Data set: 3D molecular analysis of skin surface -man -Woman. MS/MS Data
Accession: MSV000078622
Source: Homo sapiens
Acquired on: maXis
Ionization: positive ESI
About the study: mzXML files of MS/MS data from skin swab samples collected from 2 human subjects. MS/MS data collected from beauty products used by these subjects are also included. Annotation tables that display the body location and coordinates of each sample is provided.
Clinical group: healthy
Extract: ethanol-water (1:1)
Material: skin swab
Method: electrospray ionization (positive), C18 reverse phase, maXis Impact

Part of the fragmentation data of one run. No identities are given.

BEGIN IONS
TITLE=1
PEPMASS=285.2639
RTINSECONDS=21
95.0872 75
106.0689 80
132.1048 64
137.0259 62
154.0829 74
155.0526 71
155.0700 75
168.9852 66
181.1607 69
208.1092 61
222.0659 93
224.0422 61
227.0726 80
238.0572 59
265.9556 71
266.0497 100
269.1487 77
270.1028 77
END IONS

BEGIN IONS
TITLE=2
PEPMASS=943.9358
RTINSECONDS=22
156.0802 63
291.8603 72
333.8915 83
362.9693 88
410.2111 60
527.1512 68
611.9479 92
618.4432 100
645.4244 98
646.3398 60
664.9013 73
665.6763 65
680.9395 85
719.4911 85
722.4352 77
763.1229 63
777.5767 75
872.5112 72
END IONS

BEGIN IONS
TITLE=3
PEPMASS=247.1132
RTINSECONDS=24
116.0953 75
118.0922 80
119.0859 63
130.0364 71
166.0903 86
170.9413 64
173.0264 73
183.1212 64
184.1000 73
186.0111 81
186.0790 73
203.9961 68
208.0318 71
216.1428 76
217.1503 100
236.0414 88
245.1028 70
245.1950 97
END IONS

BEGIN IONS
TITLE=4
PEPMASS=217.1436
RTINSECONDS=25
115.0769 81
132.9983 70
135.8684 60
137.0259 60
146.0443 81
146.9981 79
157.1135 98
159.1529 92
164.9126 87
168.0449 89
171.1651 79
176.9483 47
198.2196 57
201.0819 92
215.0148 72
215.0636 100
217.1443 57
END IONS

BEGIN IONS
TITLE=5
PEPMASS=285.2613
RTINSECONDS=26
109.1069 93
113.1044 67
117.0949 57
132.9042 56
135.1225 71
140.1202 100
152.1401 62
191.1839 67
217.1882 51
225.1097 66
240.0507 71
243.2399 74
244.9405 59
247.2380 52
265.2523 57
267.0470 66
267.1023 69
283.1182 67
END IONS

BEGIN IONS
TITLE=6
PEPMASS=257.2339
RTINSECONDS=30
95.0930 88
97.0708 73
103.0804 100
109.1069 61
111.0212 83
194.1310 64
197.0798 64
197.1201 62
199.0609 78
199.1733 56
204.0329 61
215.0002 72
215.0206 59
215.2016 72
217.9837 59
219.0367 61
219.2176 72
239.1575 75
END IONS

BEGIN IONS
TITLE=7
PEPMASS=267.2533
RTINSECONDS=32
109.1152 61
136.9211 72
147.0512 77
153.1555 28
158.9245 89
178.9844 65
191.0299 60
191.7870 91
192.1840 79
207.1343 91
222.0362 60
226.0243 51
228.9686 79
240.1526 70
248.9839 18
249.1441 68
265.1427 100
END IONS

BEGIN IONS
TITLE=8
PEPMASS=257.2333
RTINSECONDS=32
95.0872 81
102.9605 85
139.1514 88
177.1522 53
195.1081 69
215.2016 100
223.0484 67
226.8897 57
227.1985 72
229.0830 95
237.8944 53
239.1237 78
251.9000 47
251.9948 17
255.1667 81
255.2303 53
END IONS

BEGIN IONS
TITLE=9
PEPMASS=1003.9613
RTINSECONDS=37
333.1499 17
428.3542 16
437.0135 13
507.9705 14
537.8040 18
800.4258 26
804.8288 17
889.7172 15
903.9658 22
913.0647 14
930.9985 20
940.7996 17
943.9933 100
944.1718 14
944.9865 25
946.0140 14
946.8825 13
998.8283 14
END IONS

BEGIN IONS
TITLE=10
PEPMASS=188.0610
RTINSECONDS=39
97.9944 60
115.0598 57
125.9862 99
128.9382 55
129.0534 50
143.9740 58
144.0840 45
145.9301 47
146.0629 100
165.9903 49
166.0903 51
166.9916 61
167.9831 55
170.0112 66
170.0630 50
171.1052 58
174.0959 65
186.1115 66
END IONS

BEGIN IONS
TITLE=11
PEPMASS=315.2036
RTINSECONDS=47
93.0723 75
149.0269 100
149.0585 90
167.1768 75
192.9821 56
199.0049 71
202.8098 75
205.1972 65
225.0740 77
248.8239 58
255.2590 73
262.2239 73
279.2145 37
281.2465 73
288.2306 71
300.2761 69
313.0748 40
313.1736 40
END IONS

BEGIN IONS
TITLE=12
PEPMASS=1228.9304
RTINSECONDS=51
216.9743 63
551.1674 60
596.3065 56
703.3137 67
734.8970 75
817.8600 52
899.9082 46
943.5852 75
1005.4682 69
1017.4103 73
1031.8120 48
1036.8679 96
1063.1891 77
1116.6215 100
1148.4235 50
1160.8788 52
1166.6558 50
1188.9325 38
END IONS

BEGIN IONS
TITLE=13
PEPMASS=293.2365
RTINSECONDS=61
119.9364 6
145.8737 5
158.1203 14
160.1358 100
161.1366 5
189.0166 5
196.8828 6
207.1401 5
226.8808 6
231.0147 5
232.9705 6
235.0569 6
251.0985 6
273.2361 6
275.2089 6
277.2163 6
286.0961 5
291.1331 6
END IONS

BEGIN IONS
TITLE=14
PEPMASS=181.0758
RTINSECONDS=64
98.9581 34
110.0986 41
116.9803 61
124.0595 49
128.8930 45
128.9879 49
140.9814 11
141.9668 100
157.9478 38
163.9686 50
165.0865 46
169.9619 38
179.1150 34
END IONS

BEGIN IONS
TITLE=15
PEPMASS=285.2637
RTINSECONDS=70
81.1023 62
107.0857 95
109.1069 100
115.0769 85
117.0900 78
139.1186 93
173.1546 93
177.1655 73
181.1542 80
187.1662 76
193.9952 67
201.1826 85
226.0423 84
229.2186 67
237.0849 82
249.0593 60
265.2097 93
269.2074 64
END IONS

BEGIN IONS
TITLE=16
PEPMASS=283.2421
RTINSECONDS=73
87.1161 62
127.0269 87
135.1156 67
143.1181 63
151.1110 75
173.0655 83
178.9684 68
181.8067 75
183.2126 70
185.1571 56
201.1903 100
221.2215 57
224.9873 60
240.9951 60
242.2262 78
243.2518 51
265.2226 73
265.2570 59
END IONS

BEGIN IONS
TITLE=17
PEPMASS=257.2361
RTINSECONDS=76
112.0320 63
123.1193 29
130.9979 47
139.1139 100
179.9735 27
184.9963 63
185.1544 30
196.1026 61
207.0312 44
211.1429 18
211.9707 88
215.1929 36
239.1484 41
239.2007 51
255.1191 42
END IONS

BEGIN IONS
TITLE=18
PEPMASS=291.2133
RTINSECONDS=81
100.0836 29
136.0749 23
144.1101 21
160.1353 100
206.9682 29
209.0518 19
218.1219 29
229.1162 19
254.2045 23
255.1382 20
271.0881 19
271.9504 25
272.1999 25
273.2257 20
274.2167 33
276.0579 22
289.1333 21
289.2077 27
END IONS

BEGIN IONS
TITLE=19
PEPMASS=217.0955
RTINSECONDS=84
113.9675 73
126.9328 90
129.9797 63
137.1425 61
147.0031 49
153.0054 88
155.0329 51
160.0756 79
164.0756 81
167.0714 39
174.9866 63
191.9690 63
193.0029 60
193.9509 96
199.9605 100
200.0140 58
200.9805 75
201.0030 46
END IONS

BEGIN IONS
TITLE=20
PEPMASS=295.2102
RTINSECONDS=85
135.1643 11
136.8421 10
142.1223 20
146.0708 12
150.0172 10
160.1375 27
161.1358 20
165.0635 12
169.1742 10
173.1023 11
226.1860 11
247.8456 10
248.9967 12
257.2474 22
277.0243 13
283.6880 14
293.2047 12
293.2428 100
END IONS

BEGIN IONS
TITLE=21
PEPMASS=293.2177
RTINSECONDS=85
98.0929 12
111.0862 17
123.0883 13
136.9025 11
141.1065 16
146.0611 20
149.0247 16
160.1362 100
161.1398 17
163.0118 10
172.9740 15
201.0706 14
207.9226 13
225.0322 11
238.1984 19
253.0446 13
273.2153 10
274.2326 17
END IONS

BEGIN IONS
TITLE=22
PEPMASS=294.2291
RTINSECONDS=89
91.8916 14
142.1224 26
160.1351 100
161.1414 48
162.1365 22
177.0146 14
183.9947 16
201.0058 20
222.9653 19
226.0303 19
234.0735 21
237.1217 14
262.8107 25
277.0540 13
END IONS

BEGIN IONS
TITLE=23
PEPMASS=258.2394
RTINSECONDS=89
103.0818 76
125.1011 42
131.0048 68
132.1003 74
155.9137 74
167.0713 76
169.0422 73
187.9266 63
194.0008 55
215.1958 73
222.9772 58
237.0298 60
239.1361 100
243.1687 60
251.3161 71
254.9666 55
END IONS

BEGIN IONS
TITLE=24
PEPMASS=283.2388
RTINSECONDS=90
113.1341 64
131.0070 75
137.1354 63
139.9836 61
173.1571 64
186.0272 68
192.9737 75
215.2074 69
220.2340 80
221.2244 53
223.0246 100
235.9739 71
239.0436 63
244.9374 69
265.1448 54
265.2615 69
267.1966 81
281.1428 85
END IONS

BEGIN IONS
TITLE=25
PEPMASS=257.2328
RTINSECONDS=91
79.9915 76
103.0781 83
112.0278 76
117.0980 69
135.1179 66
149.1317 66
153.1333 72
172.1009 62
180.0749 56
183.1830 65
185.9865 69
188.1721 62
200.1011 66
201.1891 100
216.9244 63
219.2135 63
239.1473 55
241.1527 59
END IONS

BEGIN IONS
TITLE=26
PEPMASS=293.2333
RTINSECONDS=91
107.0589 18
140.1089 15
158.1228 14
160.1344 100
161.1372 17
181.8067 17
182.0912 13
183.1399 13
188.0820 18
232.9604 12
236.0931 13
236.9194 14
250.2037 5
274.2209 14
275.2319 12
279.1910 5
END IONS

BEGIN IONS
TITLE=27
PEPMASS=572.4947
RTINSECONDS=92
164.9305 28
262.9977 31
295.1909 37
316.0500 9
318.0413 32
413.2698 23
429.8380 13
435.3800 23
478.0175 19
484.0447 12
485.1705 15
506.4287 27
508.0332 23
514.1017 25
519.5258 23
526.5064 100
565.9719 23
570.9726 21
END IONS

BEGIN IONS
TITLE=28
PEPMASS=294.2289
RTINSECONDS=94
111.0484 14
142.1271 12
160.1353 100
161.1345 6
162.1414 13
189.0164 9
211.9966 9
232.1713 11
250.1406 8
254.1947 10
255.0838 13
256.2707 11
259.2418 13
279.2108 8
END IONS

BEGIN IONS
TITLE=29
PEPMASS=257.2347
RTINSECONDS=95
139.1114 79
151.0399 58
160.0401 36
184.1294 50
187.1742 100
195.1274 75
197.1954 49
222.1606 47
239.1437 58
239.1666 36
255.2269 53
END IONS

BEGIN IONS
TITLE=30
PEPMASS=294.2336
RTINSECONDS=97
102.0680 29
108.0267 20
119.9102 30
124.0527 22
140.1060 26
149.8757 30
160.1354 100
161.1396 24
171.0192 17
177.0118 16
203.9277 23
247.1267 32
254.8710 14
END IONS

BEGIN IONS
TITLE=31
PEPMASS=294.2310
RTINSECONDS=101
98.9561 72
127.8964 92
140.0438 80
141.0546 75
146.9596 72
147.0440 70
147.0633 68
149.0220 68
160.1340 92
161.1372 82
162.1441 68
165.0507 73
176.9299 67
187.9839 70
275.9588 100
277.1766 77
287.3259 77
292.0841 68
END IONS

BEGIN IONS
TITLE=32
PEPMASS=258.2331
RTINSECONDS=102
103.0776 100
119.0879 54
128.0538 37
130.8885 30
130.9978 48
145.1319 31
146.9836 51
154.0185 31
169.9721 34
171.1051 46
184.1133 28
196.9161 53
197.1172 38
212.9916 28
231.0327 33
237.2257 32
245.8288 29
254.8170 32
END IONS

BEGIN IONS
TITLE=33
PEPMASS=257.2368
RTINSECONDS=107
95.0852 57
115.8680 100
125.0943 57
126.1001 82
132.0201 66
141.0923 66
187.1770 57
189.1669 69
190.0053 98
193.1257 98
195.0636 79
195.0941 70
199.1086 66
201.1861 98
232.8692 70
239.1556 66
255.2269 90
255.2778 67
END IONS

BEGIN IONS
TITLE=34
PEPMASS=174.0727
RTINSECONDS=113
116.0823 71
123.0419 100
155.0724 85
157.0936 71
158.1212 79
166.0004 72
END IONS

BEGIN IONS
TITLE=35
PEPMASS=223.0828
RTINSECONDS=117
75.0619 71
82.9403 57
107.0506 62
108.0763 56
113.9865 83
141.9610 100
148.0494 52
160.9679 68
161.9793 52
176.0362 44
178.9390 75
181.0882 67
182.9487 68
189.9724 81
191.0050 65
204.9234 76
205.0345 44
221.0764 36
END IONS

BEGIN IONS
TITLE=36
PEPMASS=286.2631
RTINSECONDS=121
101.0675 62
109.1008 73
124.8854 30
131.0071 100
137.8963 78
153.0596 44
156.0380 86
156.9690 10
168.0735 63
193.9984 67
222.9150 49
230.9937 79
234.0919 63
251.0167 59
268.9400 57
277.0641 98
284.1709 51
END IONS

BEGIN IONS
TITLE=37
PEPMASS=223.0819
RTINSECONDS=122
104.0113 100
113.0475 68
116.0717 68
122.0795 69
137.0214 58
146.9766 28
159.9700 52
165.0918 68
189.0770 77
201.1499 45
207.0658 60
207.1030 46
209.0060 65
221.2307 48
END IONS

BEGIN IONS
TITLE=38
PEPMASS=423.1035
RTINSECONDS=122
119.0534 40
123.0443 30
138.0646 31
162.0708 27
165.0585 37
225.1041 36
231.0634 31
249.0722 37
274.9286 27
291.0842 100
292.0871 36
296.9821 44
340.2008 50
348.0338 34
356.8952 31
360.1732 45
384.1984 32
421.2308 36
END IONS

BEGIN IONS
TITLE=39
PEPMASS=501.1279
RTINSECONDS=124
194.9750 88
205.0833 65
210.1064 81
216.9774 81
254.9032 69
256.9661 52
333.2992 48
361.9314 65
380.1564 87
409.0594 100
423.0296 54
430.0284 38
441.2871 65
452.2829 56
END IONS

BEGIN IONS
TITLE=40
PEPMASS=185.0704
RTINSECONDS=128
92.0368 95
95.0156 45
99.0473 48
109.0718 98
111.0403 78
113.9677 83
121.1075 87
132.0091 72
141.9662 58
142.9661 73
159.9324 57
161.9089 80
169.0528 100
183.0650 53
183.0946 73
183.1215 70
END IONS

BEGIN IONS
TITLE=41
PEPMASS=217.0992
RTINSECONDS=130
171.1005 25
174.9929 25
178.8146 4
194.0069 9
217.1007 100
END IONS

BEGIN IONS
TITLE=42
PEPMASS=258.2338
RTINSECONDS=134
98.0676 79
130.0889 74
143.0091 63
158.1208 55
178.9105 71
179.1048 55
184.0384 55
185.9573 44
211.0713 47
215.0447 74
221.1128 60
229.0446 100
232.0570 56
239.1460 52
243.0515 89
256.2686 64
END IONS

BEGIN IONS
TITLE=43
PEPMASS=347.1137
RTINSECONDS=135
95.0661 10
109.0365 13
110.0404 9
125.0622 20
127.0452 9
135.0466 9
141.8193 9
153.0583 26
154.0632 35
156.1079 10
170.0578 12
185.0825 100
186.0919 11
223.7480 11
237.0763 9
238.0025 10
307.2512 9
319.0651 10
END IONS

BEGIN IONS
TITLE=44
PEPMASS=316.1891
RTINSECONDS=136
128.1082 32
149.0600 40
153.0601 33
167.0728 45
192.9798 43
194.0593 100
205.0892 31
209.0847 57
220.0752 31
221.9448 35
226.0637 33
227.0883 65
229.0263 39
263.0879 32
274.0750 35
280.7700 38
282.1068 63
289.0899 35
END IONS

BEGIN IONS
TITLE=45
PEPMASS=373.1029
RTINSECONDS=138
101.0596 30
138.0624 100
175.0454 51
208.2303 14
210.9931 56
218.9932 54
230.0062 68
333.0890 67
354.0592 61
357.1325 46
357.2112 58
371.0667 72
371.1951 86
END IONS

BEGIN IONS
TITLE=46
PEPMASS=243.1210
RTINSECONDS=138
115.8576 28
129.0650 41
132.0754 43
132.0960 13
168.9210 37
181.0915 34
184.9329 31
185.9653 43
197.1328 100
207.1376 42
224.1291 29
234.9791 39
241.1070 30
END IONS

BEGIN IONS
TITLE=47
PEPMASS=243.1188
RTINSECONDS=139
91.0583 46
129.0628 39
140.9911 32
141.0951 30
149.0977 20
156.8821 20
168.9132 17
170.0401 17
175.9945 34
177.0732 36
178.0995 32
197.1277 100
198.1417 38
207.7912 40
223.0966 22
237.8981 39
END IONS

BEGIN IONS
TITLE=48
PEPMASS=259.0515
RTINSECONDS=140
131.0074 20
137.0612 16
140.0099 20
142.1157 16
193.1374 18
193.9818 23
199.1008 20
207.0146 19
214.1118 25
215.2022 19
216.2485 19
219.9365 16
229.2554 25
237.2295 23
243.1165 22
249.0914 23
256.7847 18
257.2508 100
END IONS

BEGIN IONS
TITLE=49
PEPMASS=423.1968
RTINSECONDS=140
110.0738 73
161.0669 87
171.1395 89
207.0661 60
221.0771 63
258.1353 73
291.0795 61
338.1783 58
381.2247 58
382.2317 50
384.1989 44
384.3432 63
385.2098 98
387.2394 50
401.2017 63
401.7081 55
407.2028 69
421.4029 100
END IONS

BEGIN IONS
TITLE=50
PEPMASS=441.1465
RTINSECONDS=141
110.0779 95
174.8980 74
186.0060 77
235.1102 69
315.0647 82
315.8316 77
317.1201 100
335.2024 77
345.9547 79
349.0038 68
357.1588 73
371.0479 77
378.9784 77
380.9760 66
384.9637 81
387.2159 73
394.7390 94
399.9073 87
END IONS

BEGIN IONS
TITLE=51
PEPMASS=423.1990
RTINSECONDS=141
114.9854 56
123.0489 100
139.0462 65
150.0273 76
151.0429 70
234.7839 29
235.0309 41
239.7555 18
261.0593 70
282.0887 47
291.0826 82
292.1059 61
296.2079 15
338.1819 53
358.2088 62
363.2809 55
377.3260 59
383.0413 58
END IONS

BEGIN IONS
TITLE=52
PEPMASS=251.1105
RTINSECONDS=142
105.0285 66
136.0961 57
146.9985 54
149.0952 58
163.0173 96
172.8645 59
177.9932 59
184.0166 84
191.0716 66
193.0959 69
203.0681 100
207.1061 54
208.0149 76
210.9671 61
222.0427 68
226.1475 85
232.1235 64
235.0981 59
END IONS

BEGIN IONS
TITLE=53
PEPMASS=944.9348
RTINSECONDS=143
139.0391 69
253.0990 51
303.0763 100
332.1526 73
389.1134 57
423.1202 47
531.0566 60
549.2502 64
669.1270 47
682.2031 53
749.9609 67
750.0917 59
808.5157 53
836.8069 49
851.2134 53
852.7701 66
868.2741 49
895.5219 53
END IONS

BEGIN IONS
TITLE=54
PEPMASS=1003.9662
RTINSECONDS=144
356.9823 28
361.9738 34
391.0394 27
424.9193 30
464.0481 30
513.1653 27
675.2876 29
752.7487 42
778.4833 47
854.6660 29
874.7013 50
928.4831 36
933.6808 35
943.9948 100
944.9955 61
946.0184 58
946.5792 35
960.5403 28
END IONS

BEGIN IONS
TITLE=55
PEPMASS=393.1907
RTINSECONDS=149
97.0064 53
113.0647 57
116.8838 42
147.0397 53
149.0255 100
151.0993 61
173.0086 58
209.0813 78
209.1590 51
267.0025 39
275.1768 42
302.0071 25
320.9984 47
331.1455 67
337.1255 38
361.1566 44
373.1210 49
389.4397 27
END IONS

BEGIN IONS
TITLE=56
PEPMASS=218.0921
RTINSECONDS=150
155.1225 10
177.9934 71
181.0622 56
182.0596 59
194.7810 100
198.1783 48
END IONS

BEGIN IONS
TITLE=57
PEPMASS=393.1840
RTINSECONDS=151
91.0033 49
106.9769 75
149.0273 78
167.0358 58
191.9970 75
198.0661 71
205.1207 78
222.9748 80
311.1669 82
329.1876 73
329.1938 100
331.3083 58
351.0553 35
351.1784 91
355.1911 80
357.2041 42
390.1505 67
391.1850 98
END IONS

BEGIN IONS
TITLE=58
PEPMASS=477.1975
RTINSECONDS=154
123.0555 67
130.9436 75
175.9523 81
211.0856 70
234.9883 75
260.9982 72
281.0869 82
301.0842 72
325.0359 51
352.8583 54
364.9099 75
373.1783 67
384.1950 70
398.6548 88
420.9863 81
439.1137 77
474.2845 53
475.2645 100
END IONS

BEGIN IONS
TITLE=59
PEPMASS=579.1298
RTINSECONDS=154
117.0365 59
163.0809 100
194.0455 75
239.0197 63
244.1415 81
247.1073 65
247.1355 54
249.1291 59
290.1296 68
328.9978 69
377.9022 60
389.1107 57
427.1124 99
431.2224 78
467.1891 69
506.1884 63
527.4996 62
577.3063 63
END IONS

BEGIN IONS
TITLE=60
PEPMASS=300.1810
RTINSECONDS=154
123.1593 75
132.1075 54
189.0963 52
208.0150 46
216.1259 60
235.0279 87
239.2384 100
241.1008 58
242.0349 49
257.2440 63
261.0625 45
273.2686 52
274.9224 67
275.2954 75
277.0215 46
279.2018 49
281.2504 57
292.0751 54
END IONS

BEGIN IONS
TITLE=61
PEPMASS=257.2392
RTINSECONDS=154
141.8762 11
149.1001 78
166.9817 91
184.9221 58
185.0574 82
187.0714 75
197.0648 82
211.1290 100
220.2140 95
223.1263 87
237.0303 40
239.1481 55
241.1348 56
252.9377 49
255.1229 65
END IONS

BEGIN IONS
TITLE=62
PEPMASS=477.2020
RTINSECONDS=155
107.0510 37
133.0509 100
148.0644 53
149.0928 35
179.0222 44
191.0387 37
215.1409 38
272.1612 42
297.1197 76
297.7512 41
312.1293 36
315.1248 35
335.0859 45
342.0941 42
347.3145 50
352.6753 42
399.1238 39
475.2038 38
END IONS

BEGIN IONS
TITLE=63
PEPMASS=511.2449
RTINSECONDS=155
76.8762 64
137.0309 100
142.9852 64
168.9986 87
219.0580 67
233.0492 61
276.3430 69
284.0205 70
297.1334 62
315.1177 67
316.1359 64
318.1416 92
322.1364 89
352.1448 77
376.1519 75
419.6645 69
439.1930 69
509.6057 66
END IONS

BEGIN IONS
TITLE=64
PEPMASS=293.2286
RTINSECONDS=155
97.0358 20
134.0587 24
136.0381 19
140.1112 20
141.0927 17
145.0628 18
160.1351 100
167.1463 20
191.1239 21
219.1758 25
222.8292 17
233.1191 18
242.1618 27
249.0317 17
250.0722 20
273.2185 35
275.2261 19
276.0818 22
END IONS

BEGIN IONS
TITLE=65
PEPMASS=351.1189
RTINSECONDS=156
165.0588 58
166.0574 47
195.9769 51
205.1208 93
232.0812 74
249.0664 75
250.0755 61
269.2605 53
277.9565 74
296.1533 56
299.2124 74
305.0161 74
307.0875 100
310.1393 74
312.1717 97
319.1150 60
341.8146 81
349.1567 74
END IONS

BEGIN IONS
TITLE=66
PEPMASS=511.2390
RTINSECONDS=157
188.1563 67
193.0961 71
194.0706 71
217.1332 90
265.0518 98
281.1371 91
285.1048 83
291.1170 55
315.0825 85
339.1177 88
362.0647 93
395.2019 81
426.0564 100
451.2730 57
455.2554 83
466.2412 69
493.2309 72
509.4936 93
END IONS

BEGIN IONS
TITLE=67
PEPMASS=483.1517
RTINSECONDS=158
137.0637 100
138.0765 62
149.0394 65
183.9709 59
238.8999 55
253.1506 55
271.0299 62
296.8318 68
315.1270 91
316.1219 84
328.1251 61
375.0414 96
384.4214 69
396.0767 76
420.1051 55
442.1841 69
465.2706 59
480.7204 69
END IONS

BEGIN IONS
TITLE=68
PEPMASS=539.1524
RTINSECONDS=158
149.0637 68
228.9272 70
229.9460 73
285.2695 75
286.8176 70
295.1440 80
297.1884 80
367.0381 73
447.2029 70
451.4971 71
456.8872 82
477.0233 75
480.4673 71
483.1666 62
489.4815 66
498.9973 100
505.1773 75
536.2239 75
END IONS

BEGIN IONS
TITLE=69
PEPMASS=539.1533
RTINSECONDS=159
152.0523 48
182.0543 45
316.1078 42
337.3228 43
347.1775 45
357.1366 51
386.0971 54
401.1024 47
432.1696 43
442.4898 61
453.9572 60
461.1422 67
489.4818 61
489.5565 46
498.4964 100
507.5149 59
510.0014 47
533.9363 63
END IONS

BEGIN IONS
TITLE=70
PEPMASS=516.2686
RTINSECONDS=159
110.0759 26
143.8862 32
199.9442 44
212.1018 26
246.9793 29
255.1199 36
261.1285 32
262.1506 31
271.1250 41
305.1588 34
314.9978 29
340.0291 32
391.3741 44
471.1050 32
475.0827 37
495.1996 29
499.2830 100
501.2741 33
END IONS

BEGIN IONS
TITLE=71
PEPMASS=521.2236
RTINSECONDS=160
101.9519 57
107.9651 61
122.0578 61
156.9545 61
215.0827 52
217.0190 56
271.0628 68
271.1226 54
309.1310 58
315.2028 62
380.0798 53
430.0667 81
481.4757 53
498.4892 85
508.0217 76
518.2949 95
519.1106 100
519.1562 65
END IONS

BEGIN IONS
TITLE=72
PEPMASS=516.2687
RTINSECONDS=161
133.0699 27
163.0226 27
201.0601 32
215.9708 29
238.1348 24
243.1199 30
261.1303 23
268.1157 35
309.1415 24
345.7516 24
368.0492 30
411.2326 35
483.2458 25
499.2701 100
500.2733 27
501.2761 29
508.7665 34
514.2256 27
END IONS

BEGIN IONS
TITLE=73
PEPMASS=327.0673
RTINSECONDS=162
95.0565 36
116.0613 43
127.0476 49
138.9642 51
147.0501 42
148.0485 42
169.1307 42
175.0377 47
193.0961 36
201.1842 36
209.1158 35
238.9861 42
267.2700 38
268.2721 44
280.1039 49
285.2816 100
286.2815 62
295.0484 36
END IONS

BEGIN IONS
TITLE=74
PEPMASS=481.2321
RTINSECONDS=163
137.0616 100
145.0725 31
154.0809 31
195.0811 44
240.2984 37
250.0567 44
256.8105 38
267.1535 43
295.1920 36
310.1184 40
315.1250 53
333.0966 35
369.1877 43
388.1410 37
389.1924 31
415.2697 33
434.1908 47
479.2296 37
END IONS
